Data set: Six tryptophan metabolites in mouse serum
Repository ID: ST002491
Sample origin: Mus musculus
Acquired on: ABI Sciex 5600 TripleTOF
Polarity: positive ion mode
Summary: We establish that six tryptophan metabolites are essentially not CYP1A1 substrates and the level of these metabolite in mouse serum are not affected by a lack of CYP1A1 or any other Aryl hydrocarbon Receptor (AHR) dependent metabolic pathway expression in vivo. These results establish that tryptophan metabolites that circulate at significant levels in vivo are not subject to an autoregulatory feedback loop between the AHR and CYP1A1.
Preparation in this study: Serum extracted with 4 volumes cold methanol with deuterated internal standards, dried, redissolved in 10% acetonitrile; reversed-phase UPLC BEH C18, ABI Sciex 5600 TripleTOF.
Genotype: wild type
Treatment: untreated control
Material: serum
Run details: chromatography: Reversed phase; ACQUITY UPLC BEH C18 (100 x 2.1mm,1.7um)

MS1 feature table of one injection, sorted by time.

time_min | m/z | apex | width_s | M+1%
12.32 | 878.2815 | 2.8e2 | 31 | -
12.32 | 521.3375 | 2.8e2 | 17 | -
12.32 | 271.1171 | 2.5e2 | 38 | -
12.36 | 272.2576 | 1.3e3 | 7 | -
12.36 | 275.1626 | 5.0e2 | 50 | -
12.36 | 935.5923 | 4.2e2 | 26 | -
12.36 | 415.2270 | 3.9e2 | 19 | -
12.36 | 583.3209 | 3.9e2 | 17 | -
12.36 | 935.1673 | 2.6e2 | 19 | -
12.40 | 332.2097 | 1.1e3 | 10 | -
12.40 | 329.1935 | 1.0e3 | 88 | -
12.40 | 113.0589 | 6.3e2 | 10 | -
12.40 | 827.6708 | 3.2e2 | 21 | -
12.40 | 110.0083 | 2.4e2 | 74 | -
12.44 | 348.2012 | 1.4e3 | 10 | -
12.44 | 253.1436 | 9.1e2 | 17 | -
12.44 | 245.0782 | 7.8e2 | 12 | -
12.44 | 149.0234 | 5.1e2 | 10 | -
12.44 | 140.0679 | 3.8e2 | 83 | -
12.44 | 68.9933 | 1.6e2 | 24 | -
12.47 | 447.1973 | 1.4e3 | 10 | -
12.47 | 448.2918 | 8.9e2 | 17 | -
12.47 | 275.1257 | 8.4e2 | 12 | -
12.47 | 392.2864 | 6.8e2 | 21 | -
12.47 | 352.2310 | 4.9e2 | 17 | -
12.47 | 251.1645 | 4.4e2 | 12 | -
12.47 | 346.2047 | 4.4e2 | 10 | -
12.47 | 197.0781 | 4.3e2 | 69 | -
12.47 | 279.1577 | 4.3e2 | 71 | -
12.47 | 645.2966 | 2.8e2 | 10 | -
12.47 | 384.2969 | 2.6e2 | 31 | -
12.47 | 382.2764 | 2.5e2 | 19 | -
12.47 | 506.3371 | 2.1e2 | 12 | -
12.47 | 239.0892 | 2.0e2 | 31 | -
12.47 | 530.2881 | 1.6e2 | 14 | -
12.51 | 485.2349 | 1.5e3 | 21 | -
12.51 | 369.1873 | 4.9e2 | 10 | -
12.51 | 479.1940 | 4.7e2 | 24 | -
12.51 | 605.3064 | 3.1e2 | 31 | -
12.51 | 295.1513 | 2.2e2 | 12 | -
12.55 | 524.3070 | 6.8e2 | 31 | -
12.55 | 440.3227 | 2.6e2 | 67 | -
12.59 | 357.2788 | 1.1e3 | 10 | -
12.59 | 237.1847 | 1.1e3 | 14 | -
12.59 | 247.1312 | 4.3e2 | 29 | -
12.59 | 299.1835 | 3.4e2 | 29 | -
12.63 | 373.2203 | 1.5e3 | 90 | -
12.63 | 390.2508 | 1.5e3 | 12 | -
12.63 | 457.3317 | 1.0e3 | 45 | -
12.63 | 337.2001 | 6.9e2 | 21 | -
12.63 | 415.2336 | 3.5e2 | 17 | -
12.67 | 337.2272 | 6.6e2 | 29 | -
12.67 | 408.3089 | 6.3e2 | 36 | 36
12.67 | 439.3213 | 4.8e2 | 12 | -
12.67 | 475.3410 | 4.5e2 | 17 | -
12.67 | 347.2205 | 2.5e2 | 10 | -
12.67 | 558.4186 | 2.3e2 | 14 | -
12.71 | 263.1634 | 1.5e3 | 10 | -
12.71 | 241.1808 | 1.2e3 | 10 | -
12.71 | 325.1992 | 9.8e2 | 12 | -
12.71 | 303.1556 | 8.7e2 | 12 | -
12.71 | 369.3112 | 7.6e2 | 7 | -
12.71 | 281.1733 | 7.2e2 | 24 | -
12.71 | 383.1829 | 7.0e2 | 26 | -
12.71 | 162.0760 | 7.0e2 | 67 | -
12.71 | 518.3199 | 5.8e2 | 14 | -
12.71 | 323.1839 | 5.4e2 | 29 | -
12.71 | 601.3330 | 4.8e2 | 55 | -
12.71 | 558.3175 | 4.4e2 | 12 | -
12.71 | 555.2945 | 4.4e2 | 26 | -
12.71 | 368.2718 | 4.3e2 | 14 | -
12.71 | 526.3614 | 4.1e2 | 48 | -
12.71 | 443.3376 | 3.9e2 | 29 | -
12.71 | 490.3120 | 3.6e2 | 17 | -
12.71 | 268.1897 | 3.2e2 | 21 | -
12.71 | 289.1399 | 3.1e2 | 17 | -
12.71 | 336.2191 | 3.0e2 | 14 | -
12.71 | 591.3717 | 3.0e2 | 17 | -
12.71 | 133.9295 | 2.9e2 | 45 | -
12.71 | 125.9620 | 2.9e2 | 14 | -
12.71 | 185.0784 | 2.8e2 | 29 | -
12.71 | 371.2364 | 2.8e2 | 19 | -
12.71 | 53.0157 | 2.7e2 | 124 | -
12.71 | 375.2140 | 2.3e2 | 26 | -
12.71 | 600.4336 | 2.0e2 | 12 | -
12.75 | 358.2956 | 9.6e2 | 12 | -
12.75 | 305.1734 | 8.7e2 | 38 | -
12.75 | 265.1806 | 8.2e2 | 17 | -
12.75 | 440.2821 | 5.5e2 | 19 | -
12.75 | 481.2825 | 5.5e2 | 14 | -
12.75 | 415.3223 | 4.6e2 | 29 | -
12.75 | 471.3096 | 3.5e2 | 14 | -
12.75 | 463.3109 | 3.0e2 | 29 | -
12.79 | 333.1680 | 8.0e2 | 12 | -
12.79 | 327.2159 | 8.0e2 | 10 | -
12.79 | 209.1175 | 5.6e2 | 7 | -
12.79 | 498.3281 | 3.3e2 | 62 | -
12.83 | 311.1858 | 1.2e3 | 12 | -
12.83 | 327.0084 | 1.2e3 | 7 | -
12.83 | 329.0062 | 1.1e3 | 10 | -
12.83 | 362.2548 | 5.9e2 | 10 | -
12.83 | 319.1880 | 4.0e2 | 52 | -
12.83 | 209.1539 | 3.0e2 | 24 | -
12.83 | 310.2263 | 2.3e2 | 31 | -
12.83 | 313.1975 | 1.5e2 | 19 | -
12.87 | 560.3346 | 5.7e2 | 14 | -
12.87 | 495.3116 | 5.5e2 | 29 | -
12.87 | 503.3221 | 5.1e2 | 48 | -
12.87 | 563.3769 | 4.8e2 | 12 | -
12.87 | 277.2164 | 4.7e2 | 10 | -
12.87 | 561.3336 | 4.3e2 | 21 | -
12.87 | 705.5513 | 4.1e2 | 29 | -
12.87 | 506.2878 | 3.4e2 | 36 | -
12.87 | 569.3876 | 2.7e2 | 29 | -
12.87 | 399.3079 | 2.7e2 | 12 | -
12.87 | 194.1178 | 2.3e2 | 36 | -
12.87 | 293.1336 | 2.1e2 | 14 | -
12.91 | 368.1507 | 1.4e3 | 12 | -
12.91 | 396.2641 | 1.3e3 | 12 | -
12.91 | 315.1784 | 1.2e3 | 114 | -
12.91 | 235.1683 | 1.0e3 | 12 | -
12.91 | 409.2794 | 8.8e2 | 55 | -
12.91 | 583.3237 | 8.8e2 | 43 | -
12.91 | 387.1996 | 7.0e2 | 12 | -
12.91 | 455.3145 | 6.9e2 | 17 | -
12.91 | 255.1207 | 6.2e2 | 29 | -
12.91 | 323.1482 | 6.0e2 | 19 | -
12.91 | 341.1595 | 5.6e2 | 33 | -
12.91 | 456.3159 | 5.2e2 | 12 | -
12.91 | 299.1469 | 4.9e2 | 52 | -
12.91 | 295.1551 | 4.7e2 | 17 | -
12.91 | 510.2816 | 4.7e2 | 50 | -
12.91 | 442.3368 | 4.6e2 | 36 | -
12.91 | 568.3366 | 4.4e2 | 31 | -
12.91 | 354.2471 | 4.2e2 | 29 | -
12.91 | 427.2111 | 4.1e2 | 29 | -
12.91 | 297.1695 | 3.6e2 | 24 | -
12.91 | 251.1645 | 3.3e2 | 17 | -
12.91 | 606.3174 | 3.2e2 | 12 | -
12.91 | 382.2811 | 3.2e2 | 26 | -
12.91 | 337.2745 | 3.1e2 | 29 | -
12.91 | 546.3510 | 3.1e2 | 31 | -
12.91 | 582.3174 | 2.9e2 | 21 | -
12.91 | 243.8844 | 2.7e2 | 33 | -
12.91 | 140.9947 | 2.4e2 | 12 | -
12.95 | 493.1948 | 1.2e3 | 10 | -
12.95 | 540.3650 | 9.1e2 | 10 | -
12.95 | 469.2936 | 5.1e2 | 17 | -
12.95 | 433.3316 | 4.3e2 | 24 | -
12.95 | 227.2011 | 4.2e2 | 14 | -
12.95 | 324.2005 | 2.6e2 | 19 | -
12.95 | 274.1703 | 2.4e2 | 48 | -
12.99 | 584.3325 | 9.8e2 | 40 | -
12.99 | 215.1254 | 9.5e2 | 95 | -
12.99 | 329.1589 | 7.4e2 | 33 | -
12.99 | 243.1204 | 7.2e2 | 95 | -
12.99 | 365.1932 | 3.3e2 | 52 | -
12.99 | 429.2460 | 3.2e2 | 24 | -
13.03 | 300.2904 | 1.5e3 | 7 | -
13.03 | 469.3296 | 8.6e2 | 24 | -
13.03 | 309.2049 | 8.5e2 | 69 | -
13.03 | 417.3404 | 7.1e2 | 10 | -
13.03 | 533.3416 | 6.2e2 | 31 | -
13.03 | 466.2944 | 5.9e2 | 17 | -
13.03 | 410.2734 | 3.5e2 | 29 | -
13.07 | 256.2275 | 1.3e3 | 10 | -
13.07 | 509.2792 | 1.3e3 | 38 | -
13.07 | 332.2668 | 1.0e3 | 12 | -
13.07 | 512.3437 | 6.9e2 | 55 | -
13.07 | 236.1648 | 4.8e2 | 57 | -
13.07 | 145.9544 | 3.3e2 | 48 | -
13.07 | 406.2929 | 2.9e2 | 21 | -
13.11 | 331.2639 | 1.8e3 | 19 | -
13.11 | 504.3234 | 1.5e3 | 38 | -
13.11 | 387.1939 | 1.2e3 | 10 | -
13.11 | 295.1905 | 1.2e3 | 10 | -
13.11 | 518.3256 | 9.7e2 | 12 | -
13.11 | 255.1958 | 9.4e2 | 14 | -
13.11 | 195.1372 | 6.6e2 | 21 | -
13.11 | 199.0942 | 6.6e2 | 109 | -
13.11 | 412.2900 | 5.9e2 | 24 | -
13.11 | 324.3265 | 5.8e2 | 48 | -
13.11 | 380.2612 | 5.6e2 | 24 | -
13.11 | 241.1050 | 5.5e2 | 95 | -
13.11 | 193.1591 | 4.3e2 | 26 | -
13.15 | 135.0799 | 1.7e3 | 10 | -
13.15 | 488.3010 | 1.3e3 | 33 | -
13.15 | 517.1345 | 1.2e3 | 10 | -
13.15 | 527.2470 | 7.3e2 | 17 | -
13.15 | 317.1720 | 6.6e2 | 14 | -
13.15 | 459.2548 | 5.6e2 | 19 | -
13.15 | 217.1050 | 5.0e2 | 67 | -
13.15 | 594.3806 | 4.2e2 | 21 | -
13.15 | 115.9637 | 3.3e2 | 86 | -
13.15 | 225.1853 | 3.2e2 | 19 | -
13.15 | 431.3156 | 2.8e2 | 36 | -
13.19 | 470.3301 | 1.4e3 | 10 | -
13.19 | 369.2258 | 1.2e3 | 36 | -
13.19 | 389.2520 | 1.2e3 | 86 | -
13.19 | 359.2047 | 1.2e3 | 59 | -
